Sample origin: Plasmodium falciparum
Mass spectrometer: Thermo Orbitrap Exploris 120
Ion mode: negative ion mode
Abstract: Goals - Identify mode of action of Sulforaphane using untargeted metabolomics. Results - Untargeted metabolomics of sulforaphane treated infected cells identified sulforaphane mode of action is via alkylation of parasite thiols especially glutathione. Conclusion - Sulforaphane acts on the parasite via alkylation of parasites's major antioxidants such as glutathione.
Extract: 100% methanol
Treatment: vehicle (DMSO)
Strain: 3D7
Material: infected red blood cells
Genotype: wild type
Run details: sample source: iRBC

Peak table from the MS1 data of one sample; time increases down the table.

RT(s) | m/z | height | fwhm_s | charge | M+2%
1102 | 225.796 | 3.0e5 | 17 | - | -
1102 | 221.862 | 2.4e5 | 19 | - | -
1102 | 795.559 | 1.3e5 | 36 | - | -
1102 | 224.166 | 7.0e4 | 14 | - | -
1103 | 385.731 | 3.4e5 | 19 | - | -
1103 | 394.696 | 2.4e5 | 19 | - | -
1103 | 314.729 | 2.4e5 | 15 | - | -
1103 | 312.731 | 2.3e5 | 21 | - | -
1103 | 387.729 | 1.8e5 | 11 | - | -
1103 | 848.658 | 1.6e5 | 94 | - | -
1103 | 699.479 | 1.6e5 | 13 | - | -
1103 | 298.796 | 1.5e5 | 11 | - | -
1103 | 474.663 | 1.3e5 | 15 | - | -
1103 | 307.761 | 1.3e5 | 20 | - | -
1103 | 218.828 | 1.3e5 | 27 | - | -
1103 | 714.477 | 1.1e5 | 40 | - | -
1103 | 316.726 | 1.0e5 | 19 | - | -
1103 | 818.555 | 1.0e5 | 16 | 1 | -
1103 | 403.662 | 1.0e5 | 11 | - | -
1103 | 768.555 | 9.6e4 | 12 | - | -
1103 | 561.598 | 9.3e4 | 5 | - | -
1103 | 115.933 | 7.6e4 | 15 | - | -
1103 | 470.667 | 6.9e4 | 9 | - | -
1104 | 381.734 | 2.9e5 | 16 | - | -
1104 | 219.864 | 2.6e5 | 20 | - | -
1104 | 490.306 | 1.7e5 | 13 | - | -
1104 | 396.694 | 1.4e5 | 17 | - | -
1104 | 472.665 | 1.3e5 | 14 | - | -
1104 | 485.627 | 6.6e4 | 12 | - | -
1104 | 192.584 | 6.4e4 | 6 | - | -
1105 | 374.732 | 4.8e5 | 15 | - | -
1105 | 276.799 | 1.0e5 | 18 | - | -
1105 | 971.680 | 1.0e5 | 11 | - | -
1105 | 378.728 | 1.0e5 | 16 | - | -
1105 | 225.168 | 9.0e4 | 25 | - | -
1105 | 746.563 | 8.9e4 | 26 | - | -
1105 | 481.631 | 8.5e4 | 14 | - | -
1105 | 747.518 | 6.3e4 | 9 | - | -
1106 | 585.204 | 1.4e5 | 22 | - | -
1106 | 589.328 | 1.1e5 | 24 | - | -
1106 | 483.629 | 9.9e4 | 13 | - | -
1106 | 392.698 | 2.8e5 | 16 | - | -
1106 | 535.290 | 1.0e5 | 52 | 1 | -
1106 | 592.347 | 9.8e4 | 17 | - | -
1106 | 834.587 | 8.4e4 | 30 | - | -
1107 | 301.767 | 5.4e5 | 19 | - | -
1107 | 305.763 | 5.2e5 | 19 | - | -
1107 | 198.865 | 4.7e5 | 27 | - | -
1107 | 385.696 | 4.0e5 | 12 | - | -
1107 | 376.730 | 3.7e5 | 13 | - | -
1107 | 107.934 | 3.5e5 | 29 | - | -
1107 | 207.830 | 3.3e5 | 17 | - | -
1107 | 372.734 | 2.8e5 | 13 | - | -
1107 | 371.219 | 2.7e5 | 38 | - | -
1107 | 846.587 | 2.1e5 | 42 | - | -
1107 | 474.628 | 2.1e5 | 7 | - | -
1107 | 132.868 | 1.9e5 | 17 | - | -
1107 | 472.630 | 1.8e5 | 11 | - | -
1107 | 463.665 | 1.5e5 | 14 | - | -
1107 | 465.663 | 1.3e5 | 14 | - | -
1107 | 278.797 | 8.4e4 | 5 | - | -
1107 | 871.655 | 6.7e4 | 37 | - | -
1108 | 296.763 | 6.8e5 | 15 | - | -
1108 | 223.798 | 5.6e5 | 26 | - | -
1108 | 383.698 | 5.2e5 | 12 | - | -
1108 | 381.700 | 2.7e5 | 11 | - | -
1108 | 387.694 | 1.9e5 | 7 | - | -
1108 | 298.761 | 1.8e5 | 15 | - | -
1108 | 587.202 | 1.7e5 | 15 | - | -
1108 | 476.626 | 1.1e5 | 12 | - | -
1108 | 823.591 | 1.0e5 | 65 | - | -
1108 | 401.664 | 1.0e5 | 13 | - | -
1108 | 274.801 | 9.3e4 | 15 | - | -
1108 | 593.355 | 7.1e4 | 21 | - | -
1109 | 794.555 | 2.5e5 | 38 | - | -
1109 | 901.702 | 8.7e4 | 65 | - | -
1109 | 470.632 | 7.1e4 | 8 | - | -
1109 | 187.866 | 6.8e4 | 17 | - | -
1110 | 289.796 | 8.5e4 | 17 | - | -
1111 | 744.556 | 6.4e5 | 25 | 1 | -
1112 | 134.865 | 1.1e5 | 15 | - | -
1113 | 93.020 | 8.1e4 | 5 | - | -
1113 | 123.045 | 7.9e4 | 12 | - | -
1114 | 306.076 | 1.1e5 | 33 | - | -
1114 | 185.576 | 7.5e4 | 26 | - | -
1115 | 847.655 | 2.9e5 | 89 | - | -
1115 | 822.587 | 2.8e5 | 63 | - | -
1115 | 985.748 | 7.9e4 | 22 | - | -
1115 | 372.222 | 6.5e4 | 22 | - | -
1116 | 93.034 | 1.8e5 | 19 | - | -
1118 | 873.671 | 6.5e5 | 79 | - | -
1118 | 93.020 | 8.0e4 | 16 | - | -
1119 | 123.902 | 6.7e5 | 10 | - | -
1122 | 874.674 | 3.5e5 | 74 | - | -
1127 | 724.486 | 8.2e4 | 30 | 2 | -
1127 | 1011.763 | 7.5e4 | 47 | - | -
1130 | 130.931 | 5.4e5 | 5 | - | -
1131 | 123.902 | 5.4e5 | 18 | - | -
1133 | 850.611 | 1.1e5 | 62 | - | -
1133 | 726.500 | 7.8e4 | 32 | 2 | -
